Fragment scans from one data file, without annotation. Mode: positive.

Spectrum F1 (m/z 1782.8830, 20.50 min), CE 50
230.115|20.5 226.120|22.1 181.098|22.1 136.077|30.0 129.103|78.3 120.082|32.1 119.083|23.4 115.088|17.7 101.072|25.2 86.098|30.8 84.082|90.1 84.046|54.1 74.061|32.5 70.066|100.0

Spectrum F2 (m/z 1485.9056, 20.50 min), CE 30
462.221|17.1 358.173|31.4 354.178|27.9 230.115|100.0 226.120|41.2 195.078|22.1 129.103|52.9 119.083|37.3 101.072|43.1 86.098|12.5 84.082|23.4 84.046|37.0 74.061|23.7 70.066|37.5

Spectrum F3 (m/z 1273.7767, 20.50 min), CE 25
462.220|23.4 358.172|47.4 354.177|20.1 230.114|100.0 226.119|30.1 195.077|13.5 129.103|43.9 119.082|20.2 101.071|44.1 86.097|17.6 84.081|14.6 84.045|26.7 74.061|15.1 70.066|21.6

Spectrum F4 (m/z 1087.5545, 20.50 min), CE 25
440.211|16.0 289.155|12.7 288.151|100.0 270.141|25.8 169.093|43.3 141.098|17.7 136.071|54.0 129.097|16.2 120.076|69.1 101.066|18.9 86.091|50.3 84.039|18.9 72.076|39.5 70.060|37.7

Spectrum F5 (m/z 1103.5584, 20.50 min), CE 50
147.072|16.7 141.098|13.7 136.071|56.1 130.045|21.9 129.098|82.5 120.076|100.0 101.066|25.8 91.049|23.3 86.091|47.8 84.076|98.5 84.039|62.1 74.055|15.7 72.076|57.7 70.060|66.7

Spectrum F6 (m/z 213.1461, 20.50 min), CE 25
213.146|100.0 173.001|1.6 171.117|1.8 166.987|3.9 157.101|2.7 149.940|11.2 148.977|1.6 143.085|1.6 131.930|2.8 89.060|1.9 88.952|2.1 84.960|3.8 81.070|1.9 56.965|2.4

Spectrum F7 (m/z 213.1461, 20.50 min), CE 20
213.146|100.0 173.001|1.4 172.977|1.1 172.956|0.8 166.987|2.4 149.961|0.7 149.940|5.4 148.977|0.9 148.943|0.7 143.997|0.8 131.930|1.6 89.059|0.9 88.952|0.8 84.959|1.3

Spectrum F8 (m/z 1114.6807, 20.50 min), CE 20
462.219|36.2 358.172|61.3 345.140|15.1 242.186|16.2 230.113|56.5 187.071|15.4 148.060|100.0 130.049|19.8 129.102|49.6 120.080|60.0 101.071|46.8 86.096|69.4 84.044|34.4 72.080|65.1

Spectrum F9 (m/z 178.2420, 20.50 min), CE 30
161.082|4.6 137.082|100.0 120.056|11.1 114.971|6.8 110.071|11.5 105.070|5.4 96.056|5.4 95.061|62.4 91.054|4.3 81.070|4.0 69.045|6.6 68.050|17.3

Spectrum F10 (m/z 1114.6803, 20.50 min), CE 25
462.220|29.2 358.172|45.1 230.114|85.4 226.119|25.0 148.060|60.5 136.076|24.9 129.102|78.0 120.081|89.1 101.071|70.0 86.096|100.0 84.081|24.4 84.044|60.8 74.060|27.0 72.081|72.8

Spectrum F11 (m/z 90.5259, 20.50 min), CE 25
88.023|5.1 72.081|100.0 70.065|6.5 65.039|14.7 60.044|7.5 56.965|35.9

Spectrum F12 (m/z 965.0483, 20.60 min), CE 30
288.155|37.3 270.144|17.0 216.097|17.6 169.096|26.1 141.101|16.4 136.075|66.9 129.101|27.6 120.080|100.0 101.070|21.7 86.095|58.6 84.080|13.5 84.043|24.8 72.080|62.4 70.064|38.6

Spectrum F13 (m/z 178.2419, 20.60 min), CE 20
137.082|100.0 132.081|5.2 120.011|5.0 119.085|4.2 114.971|5.4 95.060|13.3

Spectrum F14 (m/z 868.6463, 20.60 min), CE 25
288.155|31.8 270.145|17.7 216.098|13.8 169.097|14.7 136.075|70.7 129.102|14.6 120.080|100.0 120.065|13.0 102.055|15.3 101.071|15.4 86.096|63.6 84.044|20.4 72.080|67.3 70.065|29.7

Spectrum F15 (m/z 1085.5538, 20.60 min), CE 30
288.155|42.0 270.145|18.2 216.098|13.7 169.097|35.4 141.102|24.4 136.075|70.7 129.102|36.1 120.080|100.0 101.071|23.0 86.096|51.6 84.080|16.6 84.044|25.5 72.080|52.5 70.065|53.3

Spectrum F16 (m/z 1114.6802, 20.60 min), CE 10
575.303|4.8 463.223|4.5 462.219|21.2 335.128|4.5 334.124|32.0 277.103|4.8 187.071|4.8 149.064|5.3 148.060|100.0 130.050|5.8 129.102|4.2

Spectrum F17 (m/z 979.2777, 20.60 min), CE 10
977.719|7.0 977.606|5.1 702.341|7.9 544.272|7.0 417.216|19.9 416.213|100.0 398.203|5.4 270.144|6.2 248.123|32.8 148.079|5.1 147.075|95.6 130.049|10.4 86.095|7.9

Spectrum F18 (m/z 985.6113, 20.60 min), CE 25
416.213|42.2 398.202|13.1 248.123|34.6 216.096|12.4 147.075|37.0 136.074|70.1 130.048|22.9 129.101|21.3 120.079|100.0 101.069|16.0 86.095|63.4 84.043|23.1 72.079|60.3 70.064|17.7

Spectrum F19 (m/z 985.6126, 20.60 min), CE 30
416.213|28.1 248.123|26.7 216.096|16.4 147.075|27.0 136.074|66.0 130.048|20.1 129.100|32.4 120.079|100.0 101.069|19.6 86.094|52.9 84.079|15.3 84.043|27.8 72.079|54.7 70.063|20.6

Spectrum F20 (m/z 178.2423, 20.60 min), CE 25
150.091|8.0 150.066|9.5 137.082|100.0 133.101|5.6 132.081|8.7 127.980|6.0 120.055|5.5 119.086|5.5 114.971|12.3 110.071|5.9 105.070|7.3 95.085|5.8 95.060|31.4 68.049|6.8

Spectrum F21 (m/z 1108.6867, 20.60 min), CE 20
417.217|19.6 416.214|100.0 398.203|16.5 270.144|18.3 248.124|64.8 230.113|9.5 169.096|8.5 147.076|71.9 136.075|32.0 130.049|26.3 120.080|40.3 86.096|35.1 84.044|9.6 72.080|21.9

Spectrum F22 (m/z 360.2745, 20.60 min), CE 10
360.638|1.8 360.274|100.0

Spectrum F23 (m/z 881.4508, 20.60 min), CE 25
416.214|30.0 248.124|28.8 216.098|15.2 147.076|36.4 136.075|68.0 130.049|22.6 129.102|14.6 120.080|100.0 102.054|14.7 101.071|14.2 86.096|67.9 84.044|24.0 72.080|71.3 70.065|13.7

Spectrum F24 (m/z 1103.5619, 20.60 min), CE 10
544.273|4.1 417.217|20.0 416.215|100.0 398.204|6.8 270.145|6.5 249.128|4.5 248.125|46.7 148.080|4.7 147.077|89.3 130.050|15.0

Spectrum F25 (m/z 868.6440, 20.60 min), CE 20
288.155|49.9 270.145|22.6 216.098|11.2 169.097|15.9 136.076|76.0 129.102|10.3 120.081|100.0 120.065|18.1 102.055|18.4 101.071|13.0 86.096|70.8 84.044|16.5 72.081|66.5 70.065|27.8

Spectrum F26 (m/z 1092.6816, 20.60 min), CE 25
440.214|16.1 416.214|17.4 288.155|66.7 270.145|30.5 169.097|42.3 141.102|18.4 136.076|77.1 129.102|22.9 120.081|100.0 101.071|19.6 86.096|63.5 84.044|19.8 72.081|53.5 70.065|42.0

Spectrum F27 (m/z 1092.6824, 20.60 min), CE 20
416.213|5.6 289.158|13.7 288.155|100.0 270.144|16.9 187.107|5.0 169.096|24.2 141.101|7.1 136.075|18.5 120.080|22.6 120.064|10.2 101.070|6.5 86.095|21.8 72.080|12.8 70.064|17.6

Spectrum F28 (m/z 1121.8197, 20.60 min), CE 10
702.341|5.6 544.272|5.5 417.217|19.9 416.214|100.0 398.203|5.5 270.145|4.2 248.124|36.0 148.079|4.2 147.076|81.0 130.049|10.9

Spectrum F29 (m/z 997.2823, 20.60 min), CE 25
416.214|40.9 398.203|15.5 248.124|38.2 216.098|16.6 147.076|37.1 136.075|70.7 130.049|24.8 129.102|19.3 120.080|100.0 101.071|16.4 86.096|57.5 84.044|25.7 72.080|60.6 70.065|15.5

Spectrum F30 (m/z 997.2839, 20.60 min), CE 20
417.217|15.6 416.214|80.6 398.203|20.0 270.144|18.9 248.124|62.8 147.076|64.4 136.075|76.8 130.049|30.9 120.080|100.0 101.071|14.4 86.096|76.5 84.044|19.7 72.080|64.5 70.065|15.4

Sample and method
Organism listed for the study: Homo sapiens
Title: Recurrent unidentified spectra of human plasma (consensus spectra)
